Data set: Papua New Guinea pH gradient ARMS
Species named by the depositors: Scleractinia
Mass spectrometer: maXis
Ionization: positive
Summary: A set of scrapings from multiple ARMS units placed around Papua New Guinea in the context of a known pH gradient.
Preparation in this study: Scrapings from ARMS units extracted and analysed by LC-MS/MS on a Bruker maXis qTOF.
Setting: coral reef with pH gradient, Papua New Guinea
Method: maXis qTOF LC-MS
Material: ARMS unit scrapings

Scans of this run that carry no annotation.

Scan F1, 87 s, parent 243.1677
#M/Z|Abund
243.1698|12
200.1351|13
199.9859|13
198.1618|15
197.1642|100
196.9187|12
178.0059|11
154.9825|10
152.1046|19
141.0164|11
128.1060|16
127.0943|12
116.1046|11
85.0343|12

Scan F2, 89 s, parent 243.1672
#M/Z|Abund
243.1675|27
237.1151|8
198.1673|14
198.1076|8
197.1641|100
176.9005|8
162.9056|8
152.0556|9
143.1180|13
143.0087|8
136.0648|8
128.1060|7
116.1033|8
98.0008|8

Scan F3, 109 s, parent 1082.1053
#M/Z|Abund
1021.0956|6
943.9752|6
922.0004|8
872.6140|12
419.3357|8
162.1140|8
161.1045|100
158.9618|10
145.0842|17
144.0785|65
143.9549|7

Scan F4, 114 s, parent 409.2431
#M/Z|Abund
310.1794|30
292.0473|18
279.9716|16
226.0548|21
214.1220|24
213.1211|100
196.1168|27
195.1091|40
193.0446|17
170.1404|18
169.1343|48
137.0646|17
126.0531|16
98.0617|16

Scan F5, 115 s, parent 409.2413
#M/Z|Abund
393.2201|18
369.1707|19
311.1764|18
310.1714|36
214.1247|24
213.1220|100
209.9459|19
201.0086|16
198.1324|22
195.1119|21
167.1260|18
143.0846|20
126.0553|17
116.0686|26

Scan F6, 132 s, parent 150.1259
#M/Z|Abund
150.1269|21
136.1046|19
135.1045|100
134.0966|39
124.0101|11
121.0888|9
120.0835|20
119.0108|8
104.9091|13
94.0651|10

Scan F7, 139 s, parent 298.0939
#M/Z|Abund
222.0814|10
214.9241|7
212.9708|7
198.9097|7
174.9078|8
158.9446|10
154.9604|7
153.0462|8
152.0555|7
137.0626|19
136.0622|100
119.0330|7
115.9718|7
111.1180|9

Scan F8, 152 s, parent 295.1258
#M/Z|Abund
278.0605|12
232.0962|13
230.9589|14
218.0159|14
192.0315|13
168.9062|12
145.0005|13
136.0624|100
131.0465|25
129.9711|14
121.0881|13
120.0812|82
119.0361|14
103.0223|15

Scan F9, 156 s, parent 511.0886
#M/Z|Abund
439.2222|24
395.9602|18
311.0456|72
294.0392|26
293.0324|89
283.8882|19
276.0197|32
275.0191|100
257.0144|27
249.0392|31
246.0823|24
231.0313|35
185.0239|19
141.0968|21

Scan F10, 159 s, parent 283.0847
#M/Z|Abund
270.1035|7
269.1917|8
253.1095|13
237.0505|7
235.1484|8
233.0079|9
227.8570|9
220.0806|9
170.0903|7
141.0424|11
137.0652|23
136.0612|100
127.0719|7
126.0956|9

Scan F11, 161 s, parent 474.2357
#M/Z|Abund
472.6998|19
437.1100|20
363.7990|24
361.2147|21
359.6957|20
331.9221|19
327.1172|25
312.0437|20
265.0509|19
215.1542|20
215.1337|26
187.1417|100
136.0614|30
112.0517|19

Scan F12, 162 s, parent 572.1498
#M/Z|Abund
408.1143|8
344.1757|6
276.1681|6
225.0901|16
217.0761|6
214.1101|7
209.0931|6
207.0762|6
153.0523|10
152.0559|100
135.0333|6
127.0560|7
126.0564|13
110.0378|8

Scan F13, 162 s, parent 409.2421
#M/Z|Abund
398.9592|21
355.1651|22
335.1383|20
311.0983|21
310.1793|28
273.1304|21
224.8862|20
213.1230|100
211.9866|21
156.0767|21
143.0631|20
136.0598|31
135.0310|34
116.0712|24

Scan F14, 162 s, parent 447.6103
#M/Z|Abund
405.7015|26
351.0700|24
333.0902|37
309.7238|24
285.7350|25
234.0324|41
232.0815|33
216.0865|38
213.0921|26
152.0586|41
136.0610|100
134.0430|39
127.0291|40
112.0511|44

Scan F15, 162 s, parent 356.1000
#M/Z|Abund
304.0896|14
275.0943|22
231.1247|18
217.0820|16
212.1257|16
186.0116|15
182.0029|16
179.0133|13
139.0333|16
137.0635|22
136.0614|100
127.0313|16
120.0552|15
97.0336|13

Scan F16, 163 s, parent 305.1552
#M/Z|Abund
305.1543|100
287.9793|34
172.0295|15
166.0603|14
154.9438|25
153.0536|18
140.0751|15
136.0617|37
135.0697|17
132.0142|17
113.0732|16
112.0514|27
95.0846|15
95.0601|15

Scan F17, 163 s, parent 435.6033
#M/Z|Abund
416.0667|16
394.1725|15
391.0217|14
367.1741|14
351.1789|14
333.0791|14
332.0716|19
216.0850|30
168.1054|20
161.0618|26
152.0560|100
142.0512|14
136.0602|58
112.0510|24

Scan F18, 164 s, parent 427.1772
#M/Z|Abund
424.7659|12
385.0744|13
302.1775|12
286.1025|12
257.0479|11
216.0875|49
214.1572|12
213.1187|11
137.0423|12
136.0863|11
136.0619|100
115.0904|13
113.0478|17
112.0517|52

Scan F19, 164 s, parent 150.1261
#M/Z|Abund
150.1267|15
148.1093|6
136.1057|6
135.1040|100
134.0956|57
133.0844|6
122.1009|15
121.0827|5
120.0773|14
118.0838|11
105.0583|7
103.0547|8

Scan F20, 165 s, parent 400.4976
#M/Z|Abund
351.1147|35
329.1474|37
297.0953|64
282.1123|29
277.1024|32
269.1086|25
261.1025|50
218.1451|35
216.0860|40
171.1463|36
136.0631|100
136.0091|28
129.1004|35
112.0496|38

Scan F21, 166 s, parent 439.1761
#M/Z|Abund
420.1921|21
378.9940|32
344.1605|100
263.0587|23
248.0656|22
247.1091|63
216.0877|29
195.1124|73
171.1475|35
167.1184|70
152.0558|25
143.1164|21
136.0585|49
126.0548|40

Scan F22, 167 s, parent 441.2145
#M/Z|Abund
346.1554|9
345.1684|14
344.1645|60
248.1090|26
247.1088|100
199.1073|9
195.1124|10
167.1172|9
152.0550|23
137.0592|8
136.0623|25
126.0542|23
112.0502|10
98.0599|16

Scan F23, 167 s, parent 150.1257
#M/Z|Abund
150.1219|15
136.1053|23
135.1036|100
134.0958|51
131.0851|6
130.0640|8
120.0773|16
118.0662|8
108.9031|4
94.0672|7
93.0709|9

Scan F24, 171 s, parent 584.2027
#M/Z|Abund
566.2039|17
427.1168|16
418.0898|20
379.1168|17
351.0817|17
325.1008|100
308.0907|22
296.0780|18
231.0948|16
201.0849|18
181.0527|27
152.0566|24
136.0613|32
129.1044|17

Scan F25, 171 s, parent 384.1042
#M/Z|Abund
384.1019|100
375.0987|82
369.1403|27
355.1768|27
320.0677|46
313.0822|28
286.0853|28
273.0748|44
263.0393|27
262.1556|28
241.0753|40
227.1012|63
222.0876|28
116.0726|45

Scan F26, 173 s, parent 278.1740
#M/Z|Abund
259.1231|25
256.1676|25
255.1597|25
254.1607|100
253.1686|31
238.1259|27
237.1315|35
213.1224|67
197.1626|39
195.1118|93
194.1241|28
193.1415|39
167.1165|43
112.0879|60

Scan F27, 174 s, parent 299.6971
#M/Z|Abund
285.1940|23
271.2111|32
270.1819|22
240.0474|18
214.1883|25
197.1617|18
186.1224|68
184.1561|18
183.1503|71
143.1157|25
133.0845|43
129.1010|100
127.0315|17
123.0893|16

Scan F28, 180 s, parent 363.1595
#M/Z|Abund
363.1649|97
339.1071|17
305.1589|100
287.9466|16
273.0979|17
256.0849|17
211.1156|17
208.0228|16
165.1007|26
151.0778|27
134.0432|16
129.1062|17
127.0327|29
120.0721|24

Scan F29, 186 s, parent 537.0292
#M/Z|Abund
502.2921|13
479.1916|12
441.2164|85
397.2569|13
386.4742|14
349.1710|22
347.1925|14
344.1620|100
294.1772|23
217.1119|12
197.1270|36
188.1081|16
170.1035|14
169.1301|14

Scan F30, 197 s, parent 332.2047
#M/Z|Abund
264.0634|23
255.1239|19
230.9192|19
228.0731|19
189.1145|39
184.0761|21
171.1006|37
153.0911|22
147.0782|20
144.1006|45
135.0768|22
125.0971|100
107.0849|20
103.0403|19
